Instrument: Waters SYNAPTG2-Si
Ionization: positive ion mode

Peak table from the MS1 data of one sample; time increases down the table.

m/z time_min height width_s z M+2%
316.291 9.18 1.7e3 12 - -
151.075 9.18 1.6e3 46 - -
370.297 9.18 1.4e3 4 - -
473.346 9.19 5.3e3 9 1 -
309.240 9.19 4.7e3 24 - -
495.391 9.19 4.0e3 9 - -
517.373 9.19 3.9e3 8 - -
370.354 9.19 3.0e3 82 - -
419.238 9.19 2.5e3 15 - -
391.352 9.19 2.0e3 11 - -
277.145 9.19 1.5e3 19 - -
237.221 9.21 1.2e4 36 - -
407.338 9.21 1.1e4 7 - -
429.320 9.21 9.2e3 8 1 -
451.366 9.21 5.4e3 11 1 -
283.173 9.21 3.1e3 8 - -
399.204 9.21 2.5e3 38 - -
264.241 9.21 2.5e3 27 - -
435.351 9.21 1.7e3 9 - -
319.286 9.23 1.2e4 6 1 -
341.269 9.23 1.1e4 9 - -
338.276 9.23 9.2e3 14 - -
385.292 9.23 8.7e3 8 1 -
380.338 9.23 5.5e3 7 1 -
300.264 9.23 4.1e3 9 - -
239.128 9.23 3.0e3 21 - -
249.150 9.23 2.4e3 25 - -
263.162 9.23 2.2e3 29 - -
263.144 9.23 2.1e3 29 - -
237.182 9.23 2.0e3 24 - -
496.411 9.23 1.8e3 6 - -
257.175 9.23 1.8e3 12 - -
336.312 9.23 1.8e3 4 - -
393.338 9.23 1.7e3 14 - -
395.216 9.23 1.6e3 4 - -
570.461 9.24 7.9e3 9 1 -
275.259 9.24 4.1e3 5 - -
317.198 9.24 3.2e3 8 - -
467.374 9.24 2.5e3 6 - -
256.300 9.24 2.0e3 9 - -
391.323 9.24 1.9e3 10 - -
468.280 9.24 1.8e3 37 - -
235.242 9.24 1.7e3 7 - -
498.291 9.24 1.7e3 58 - -
417.210 9.24 1.6e3 8 - -
438.381 9.26 8.5e3 10 1 -
299.188 9.26 5.3e3 9 - -
353.338 9.26 5.1e3 8 - -
443.335 9.26 4.8e3 11 - -
283.169 9.26 3.5e3 8 - -
423.381 9.26 3.4e3 10 - -
302.306 9.26 2.3e3 11 - -
292.263 9.26 2.2e3 4 - -
409.368 9.26 2.2e3 20 - -
375.323 9.26 2.1e3 9 - -
448.339 9.26 2.0e3 13 - -
531.387 9.26 1.9e3 8 - -
423.244 9.26 1.6e3 17 - -
285.280 9.28 6.7e3 14 1 -
399.313 9.28 4.5e3 13 - -
394.354 9.28 3.3e3 10 - -
183.101 9.28 2.7e3 64 - -
367.326 9.28 2.4e3 14 - -
441.262 9.28 2.3e3 7 - -
305.164 9.28 2.3e3 15 - -
251.170 9.28 2.3e3 5 - -
395.355 9.28 2.0e3 22 - -
315.192 9.28 2.0e3 11 - -
113.947 9.28 1.9e3 49 - -
463.340 9.28 1.6e3 11 - -
301.298 9.28 1.6e3 8 - -
255.230 9.30 4.1e3 10 - -
465.380 9.30 2.8e3 5 - -
487.362 9.30 2.5e3 14 - -
367.212 9.30 2.4e3 18 - -
497.287 9.30 2.1e3 5 - -
467.410 9.30 2.0e3 11 - -
383.248 9.30 2.0e3 6 - -
480.341 9.30 1.9e3 12 - -
349.192 9.30 1.9e3 32 - -
409.331 9.30 1.6e3 8 - -
117.070 9.30 1.5e3 16 - -
421.351 9.31 3.7e3 6 - -
267.163 9.31 3.5e3 7 - -
339.179 9.31 3.0e3 20 - -
387.312 9.31 2.7e3 6 - -
433.333 9.31 2.6e3 29 - -
271.196 9.31 2.2e3 7 - -
509.405 9.31 2.2e3 12 - -
131.085 9.31 2.1e3 52 - -
383.283 9.31 2.0e3 4 - -
307.263 9.31 1.9e3 8 - -
312.327 9.31 1.9e3 23 - -
428.252 9.31 1.7e3 7 - -
427.380 9.31 1.7e3 36 - -
435.345 9.31 1.7e3 8 - -
449.358 9.31 1.7e3 11 - -
285.170 9.31 1.6e3 11 - -
423.310 9.31 1.5e3 13 - -
369.351 9.33 1.2e4 76 - -
427.307 9.33 6.0e3 20 1 -
459.331 9.33 3.7e3 20 1 -
353.201 9.33 2.6e3 15 - -
295.156 9.33 2.6e3 5 - -
265.143 9.33 2.5e3 41 - -
417.217 9.33 1.7e3 7 - -
121.065 9.33 1.6e3 6 - -
495.401 9.33 1.6e3 13 - -
257.180 9.33 1.5e3 8 - -
459.265 9.33 1.5e3 12 - -
377.327 9.35 4.0e3 15 - -
243.231 9.35 3.6e3 9 - -
419.349 9.35 2.7e3 74 - -
371.280 9.35 2.4e3 24 - -
510.360 9.35 2.4e3 7 - -
249.148 9.35 2.3e3 14 - -
484.279 9.35 2.2e3 52 - -
415.315 9.35 2.1e3 9 - -
358.302 9.35 2.1e3 8 - -
295.261 9.35 2.0e3 32 - -
85.941 9.35 2.0e3 50 - -
373.297 9.35 1.9e3 14 - -
327.301 9.35 1.8e3 8 - -
167.071 9.35 1.8e3 68 - -
558.321 9.35 1.6e3 27 - -
449.328 9.35 1.5e3 15 - -
391.354 9.35 1.4e3 8 - -
435.378 9.35 1.4e3 7 - -
441.271 9.36 2.3e3 6 - -
399.350 9.36 2.0e3 29 - -
476.358 9.36 1.8e3 6 - -
439.222 9.36 1.8e3 10 - -
483.262 9.36 1.7e3 10 - -
469.248 9.36 1.6e3 19 - -
511.366 9.36 1.5e3 8 - -
441.322 9.38 1.1e4 12 1 -
481.320 9.38 2.3e3 14 - -
473.284 9.38 2.2e3 7 - -
453.393 9.38 1.9e3 6 - -
481.425 9.38 1.9e3 7 - -
411.383 9.38 1.6e3 10 - -
397.188 9.38 1.6e3 15 - -
285.209 9.38 1.4e3 12 - -
496.422 9.40 3.4e3 16 1 -
540.448 9.40 2.8e3 15 - -
433.209 9.40 2.2e3 7 - -
265.145 9.40 2.1e3 14 - -
456.341 9.40 2.0e3 22 - -
383.278 9.40 2.0e3 21 - -
357.151 9.40 1.7e3 14 - -
413.221 9.40 1.5e3 14 - -
342.268 9.42 7.1e3 9 2 -
350.258 9.42 5.4e3 8 - -
452.396 9.42 3.0e3 14 - -
348.312 9.42 2.3e3 12 - -
359.242 9.42 2.2e3 19 - -
457.349 9.42 2.1e3 12 - -
398.294 9.42 1.9e3 19 - -
514.290 9.42 1.7e3 36 - -
309.134 9.42 1.7e3 9 - -
481.350 9.42 1.6e3 17 - -
507.910 9.42 1.5e3 4 - -
587.546 9.42 1.4e3 7 - -
313.638 9.43 4.9e3 9 - -
313.530 9.43 4.0e3 7 - -
242.211 9.43 3.0e3 14 - -
271.355 9.43 2.5e3 7 - -
313.772 9.43 2.4e3 7 - -
353.481 9.43 2.1e3 5 - -
247.169 9.43 1.3e3 16 - -
469.356 9.45 5.3e3 14 - -
455.339 9.45 5.0e3 37 - -
221.226 9.45 4.3e3 9 - -
415.237 9.45 2.8e3 28 - -
271.403 9.45 2.7e3 7 - -
297.130 9.45 2.7e3 9 - -
316.238 9.45 2.3e3 5 - -
213.113 9.45 2.3e3 66 - -
277.180 9.45 2.2e3 68 - -
185.119 9.45 2.1e3 16 - -
327.293 9.45 1.6e3 5 - -
407.318 9.45 1.5e3 13 - -
339.140 9.47 1.9e3 11 - -
505.394 9.47 1.9e3 16 - -
396.420 9.47 1.7e3 8 - -
327.136 9.47 1.5e3 6 - -
411.310 9.48 3.9e3 34 - -
357.187 9.48 3.3e3 37 - -
565.568 9.48 2.9e3 37 - -
265.216 9.48 1.7e3 26 - -
512.416 9.48 1.6e3 8 - -
490.376 9.48 1.5e3 12 - -
341.241 9.50 3.7e3 13 - -
297.238 9.50 3.1e3 55 - -
417.335 9.50 2.6e3 13 - -
325.200 9.50 2.6e3 26 - -
443.225 9.50 1.7e3 8 - -
381.369 9.50 1.6e3 14 - -
590.340 9.50 1.3e3 7 - -
523.363 9.52 3.5e3 13 - -
391.339 9.52 2.6e3 11 - -
307.192 9.52 2.5e3 47 - -
399.322 9.52 2.4e3 8 - -
365.198 9.52 2.2e3 29 - -
367.210 9.52 2.2e3 22 - -
299.185 9.52 2.0e3 16 - -
299.220 9.52 1.9e3 25 - -
315.146 9.52 1.6e3 23 - -
451.412 9.52 1.6e3 7 - -
285.172 9.52 1.4e3 10 - -
483.371 9.55 7.2e3 11 1 -
325.271 9.55 4.5e3 14 - -
369.296 9.55 3.7e3 29 - -
341.264 9.55 3.3e3 9 - -
281.207 9.55 2.2e3 28 - -
367.332 9.55 2.0e3 15 - -
432.277 9.55 1.8e3 12 - -
442.265 9.55 1.7e3 22 - -
581.544 9.55 1.6e3 26 - -
371.205 9.55 1.5e3 12 - -
502.374 9.55 1.5e3 8 - -
301.300 9.55 1.3e3 8 - -
271.228 9.56 3.4e3 10 - -
241.149 9.56 3.0e3 20 - -
265.177 9.56 3.0e3 19 - -
311.184 9.56 2.9e3 16 - -
518.404 9.56 2.8e3 11 - -
283.159 9.56 2.7e3 7 - -
229.144 9.56 2.4e3 38 - -
425.213 9.56 2.4e3 20 - -
347.315 9.56 2.1e3 6 - -
283.189 9.56 2.0e3 11 - -
413.215 9.56 1.9e3 13 - -
440.250 9.56 1.8e3 14 - -
488.329 9.56 1.7e3 7 - -
97.064 9.56 1.7e3 18 - -
390.323 9.56 1.7e3 5 - -
495.326 9.56 1.7e3 12 - -
335.183 9.56 1.6e3 12 - -
392.229 9.56 1.6e3 14 - -
255.198 9.56 1.6e3 9 - -
455.264 9.56 1.6e3 15 - -
382.193 9.56 1.3e3 9 - -
296.296 9.58 8.6e3 6 - -
327.186 9.58 4.0e3 11 - -
395.386 9.58 2.9e3 12 - -
341.190 9.58 2.6e3 9 - -
245.140 9.58 2.5e3 71 - -
299.189 9.58 2.1e3 13 - -
269.208 9.58 2.1e3 22 - -
429.242 9.58 1.7e3 8 - -
409.219 9.58 1.6e3 10 - -
485.274 9.58 1.5e3 11 - -
346.188 9.58 1.4e3 14 - -
395.276 9.60 1.2e4 16 1 -
565.567 9.60 2.5e3 41 - -
410.241 9.60 2.0e3 26 - -
365.262 9.60 1.9e3 11 - -
286.282 9.60 1.9e3 14 - -
303.291 9.60 1.7e3 4 - -
215.126 9.60 1.5e3 10 - -
358.300 9.60 1.5e3 11 - -
231.135 9.60 1.4e3 7 - -
397.334 9.60 1.4e3 8 - -
367.214 9.62 2.7e3 14 - -
427.250 9.62 2.1e3 29 - -
425.254 9.62 2.1e3 43 - -
502.290 9.62 1.6e3 7 - -
344.229 9.62 1.6e3 62 - -
408.227 9.62 1.5e3 16 - -
542.318 9.62 1.5e3 13 - -
318.193 9.62 1.5e3 9 - -
239.129 9.63 3.3e3 21 - -
478.371 9.63 2.7e3 9 - -
281.177 9.63 2.6e3 21 - -
465.426 9.63 2.6e3 8 - -
388.255 9.63 2.0e3 33 - -
476.313 9.63 1.9e3 8 - -
237.183 9.63 1.9e3 13 - -
425.370 9.63 1.7e3 6 - -
466.269 9.63 1.7e3 35 - -
496.277 9.63 1.6e3 19 - -
334.187 9.63 1.6e3 16 - -
247.131 9.63 1.4e3 9 - -
423.273 9.63 1.4e3 14 - -
586.543 9.65 3.9e3 32 - -
267.163 9.65 3.8e3 18 - -
341.246 9.65 3.6e3 11 - -
373.184 9.65 3.1e3 15 - -
255.160 9.65 3.0e3 93 - -
385.298 9.65 2.5e3 27 - -
277.215 9.65 2.4e3 10 - -
257.176 9.65 2.1e3 9 - -
239.162 9.65 2.1e3 21 - -
399.314 9.65 2.0e3 7 - -
367.285 9.65 1.9e3 19 - -
504.391 9.65 1.9e3 10 - -
343.252 9.65 1.5e3 11 - -
241.151 9.67 3.1e3 14 - -
395.246 9.67 2.8e3 9 - -
349.199 9.67 2.3e3 14 - -
393.221 9.67 2.1e3 12 - -
288.290 9.67 2.1e3 8 - -
387.182 9.67 1.8e3 6 - -
428.251 9.67 1.7e3 7 - -
387.318 9.67 1.6e3 6 - -
441.202 9.67 1.5e3 8 - -
295.194 9.68 4.5e3 13 - -
369.300 9.68 3.8e3 9 - -
395.221 9.68 3.5e3 5 - -
373.184 9.68 3.0e3 43 - -
415.341 9.68 2.6e3 12 - -
277.143 9.68 2.1e3 91 - -
315.189 9.68 2.1e3 8 - -
383.243 9.68 2.0e3 17 - -
371.212 9.68 1.8e3 7 - -
513.270 9.68 1.6e3 6 - -
499.290 9.68 1.6e3 12 - -
439.202 9.68 1.4e3 10 - -
319.224 9.68 1.4e3 9 - -
383.317 9.70 5.2e3 57 - -
313.163 9.70 3.1e3 63 - -
305.246 9.70 2.6e3 28 - -
409.296 9.70 2.4e3 8 - -
415.233 9.70 2.3e3 21 - -
399.243 9.70 2.3e3 6 - -
509.350 9.70 2.3e3 35 - -
293.137 9.70 1.9e3 42 - -
379.216 9.70 1.7e3 22 - -
345.153 9.70 1.7e3 7 - -
313.204 9.70 1.6e3 37 - -
398.289 9.70 1.6e3 8 - -
423.243 9.70 1.6e3 14 - -
285.168 9.70 1.5e3 9 - -
297.755 9.70 1.4e3 5 - -
397.220 9.72 3.4e3 81 - -
337.484 9.72 3.4e3 4 - -
271.499 9.72 2.0e3 6 - -
312.326 9.72 1.9e3 40 - -
317.162 9.72 1.8e3 17 - -
562.402 9.72 1.5e3 4 - -
271.723 9.72 1.5e3 6 - -
337.781 9.72 1.3e3 6 - -
221.226 9.74 5.4e3 10 - -
321.297 9.74 4.6e3 8 - -
337.429 9.74 4.1e3 8 - -
425.329 9.74 4.0e3 21 - -
271.602 9.74 2.8e3 6 - -
337.164 9.74 2.8e3 29 - -
249.150 9.74 2.4e3 21 - -
327.140 9.74 2.3e3 43 - -
255.124 9.74 2.3e3 24 - -
439.228 9.74 2.3e3 18 - -
341.195 9.74 2.2e3 8 - -
407.206 9.74 1.7e3 39 - -
310.206 9.74 1.6e3 29 - -
325.125 9.74 1.5e3 6 - -
275.163 9.74 1.4e3 12 - -
468.388 9.74 1.2e3 7 - -
579.429 9.75 4.5e3 9 2 -
557.416 9.75 4.2e3 9 2 -
355.175 9.75 3.6e3 22 - -
339.144 9.75 3.1e3 29 - -
307.155 9.75 2.3e3 38 - -
443.232 9.75 1.9e3 18 - -
570.917 9.75 1.8e3 6 2 -
518.378 9.75 1.6e3 8 - -
310.312 9.77 5.2e3 5 - -
295.117 9.77 2.4e3 41 - -
266.175 9.77 2.2e3 24 - -
427.198 9.77 2.1e3 14 - -
548.902 9.77 2.0e3 6 2 -
369.148 9.77 1.6e3 7 - -
291.159 9.77 1.6e3 20 - -
121.028 9.77 1.5e3 7 - -
526.889 9.79 2.2e3 8 2 -
489.236 9.79 1.8e3 19 - -
495.333 9.79 1.4e3 7 - -
341.522 9.80 7.7e3 7 - -
535.402 9.80 4.1e3 11 2 -
341.570 9.80 3.0e3 9 - -
489.316 9.80 2.3e3 10 - -
409.262 9.80 2.2e3 38 - -
341.823 9.80 2.1e3 7 - -
242.285 9.80 1.9e3 6 - -
413.329 9.80 1.9e3 10 - -
505.384 9.80 1.6e3 21 - -
321.208 9.80 1.6e3 9 - -
476.302 9.80 1.5e3 8 - -
381.841 9.80 1.4e3 8 - -
518.405 9.80 1.3e3 9 - -
393.298 9.82 1.1e4 10 1 -
249.258 9.82 4.7e3 11 - -
513.389 9.82 3.6e3 9 2 -
341.685 9.82 3.5e3 9 - -
491.377 9.82 3.3e3 11 - -
286.283 9.82 2.2e3 28 - -
425.395 9.82 2.2e3 37 - -
299.442 9.82 2.1e3 8 - -
263.158 9.82 2.0e3 46 - -
